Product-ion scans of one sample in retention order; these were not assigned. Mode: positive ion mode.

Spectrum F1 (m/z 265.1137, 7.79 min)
{79.053, 30};{84.959, 39};{89.024, 96};{98.974, 100};{99.004, 76};{110.972, 47};{130.061, 97};{140.915, 60};{143.139, 38};{147.960, 44};{159.885, 33};{170.996, 67};{182.914, 54};{198.887, 87};{202.890, 48};{209.877, 62};{214.161, 68};{247.143, 41}

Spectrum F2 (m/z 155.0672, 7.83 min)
{56.943, 6};{64.998, 8};{75.002, 11};{76.997, 15};{84.961, 18};{90.904, 15};{90.976, 5};{92.991, 11};{95.008, 100};{100.952, 4};{102.996, 7};{106.952, 10};{119.010, 7};{122.927, 12};{123.002, 21};{124.962, 4};{136.931, 8};{137.023, 7}

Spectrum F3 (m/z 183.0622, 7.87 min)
{108.988, 23};{112.922, 23};{133.006, 33};{133.026, 86};{134.945, 37};{136.928, 91};{138.907, 58};{138.966, 17};{147.037, 57};{150.907, 44};{151.008, 27};{152.905, 22};{152.922, 16};{161.065, 100};{164.901, 22};{164.921, 31};{164.964, 29};{168.916, 55}

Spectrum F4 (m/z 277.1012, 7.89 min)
{95.048, 15};{115.006, 42};{155.897, 17};{173.045, 39};{189.085, 18};{194.905, 14};{198.938, 15};{208.886, 27};{212.900, 20};{212.919, 22};{226.908, 15};{226.922, 18};{227.920, 19};{231.087, 34};{242.871, 18};{258.958, 20};{259.139, 15};{277.105, 100}

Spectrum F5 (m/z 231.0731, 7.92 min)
{82.980, 35};{84.960, 55};{86.094, 42};{101.058, 50};{138.929, 32};{138.965, 42};{143.015, 62};{144.963, 31};{154.948, 59};{166.997, 32};{180.975, 100};{181.009, 36};{184.858, 36};{188.067, 69};{198.940, 89};{198.993, 36};{199.028, 43};{213.129, 31}

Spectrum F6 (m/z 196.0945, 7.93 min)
{74.931, 22};{85.962, 21};{101.939, 100};{107.045, 29};{109.993, 12};{112.908, 10};{116.031, 8};{124.914, 35};{132.029, 33};{133.026, 58};{146.011, 13};{146.043, 19};{146.961, 28};{148.028, 97};{150.915, 36};{163.983, 46};{164.009, 9};{164.957, 7}

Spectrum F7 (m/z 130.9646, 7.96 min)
{72.983, 1};{84.959, 100};{85.007, 1};{86.974, 7};{98.982, 2};{102.940, 10};{130.963, 44}

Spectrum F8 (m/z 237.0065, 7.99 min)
{84.960, 28};{130.085, 20};{134.944, 12};{149.022, 16};{158.955, 20};{158.975, 19};{160.965, 11};{160.990, 41};{170.930, 16};{172.931, 25};{176.962, 27};{177.906, 23};{186.969, 22};{190.942, 11};{192.934, 11};{200.959, 26};{204.980, 100};{218.933, 40}

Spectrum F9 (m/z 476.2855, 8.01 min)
{73.063, 3};{111.040, 3};{115.056, 54};{133.082, 4};{159.054, 4};{159.081, 100};{160.080, 6};{202.109, 5};{203.107, 17};{236.137, 4};{376.941, 5};{392.803, 3};{394.769, 3};{396.002, 3};{407.309, 3};{423.229, 3};{425.844, 3};{439.854, 3}

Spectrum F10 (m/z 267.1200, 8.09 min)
{83.048, 25};{118.921, 60};{126.946, 16};{149.024, 25};{149.053, 22};{162.935, 24};{171.905, 33};{202.910, 29};{204.909, 16};{205.880, 24};{209.113, 46};{212.942, 38};{216.941, 100};{217.946, 23};{234.958, 28};{235.059, 21};{239.895, 31};{247.914, 22}

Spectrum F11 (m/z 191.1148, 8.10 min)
{84.959, 100};{84.985, 7};{86.951, 24};{86.968, 4};{95.081, 55};{100.970, 23};{126.969, 53};{127.030, 18};{127.954, 21};{144.936, 68};{144.999, 4};{146.922, 27};{158.916, 29};{161.037, 8};{169.167, 5};{170.934, 25};{172.934, 33};{191.112, 25}

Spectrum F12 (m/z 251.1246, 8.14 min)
{86.096, 19};{98.928, 11};{106.987, 9};{134.888, 11};{166.946, 5};{172.968, 12};{189.010, 6};{191.959, 11};{193.082, 100};{200.958, 10};{214.940, 27};{215.934, 15};{219.098, 9};{222.888, 9};{222.998, 11};{232.906, 16};{232.949, 9};{251.123, 92}

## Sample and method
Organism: Mus musculus
Mass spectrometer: 6545 Q-TOF LC/MS
Sample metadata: latitude and longitude as deposited: 40.00 N, 83.02 W; extract: chloroform-methanol-water (1:3:1); treatment: no ARDS, untreated; material: bronchoalveolar lavage fluid; health: healthy
Title: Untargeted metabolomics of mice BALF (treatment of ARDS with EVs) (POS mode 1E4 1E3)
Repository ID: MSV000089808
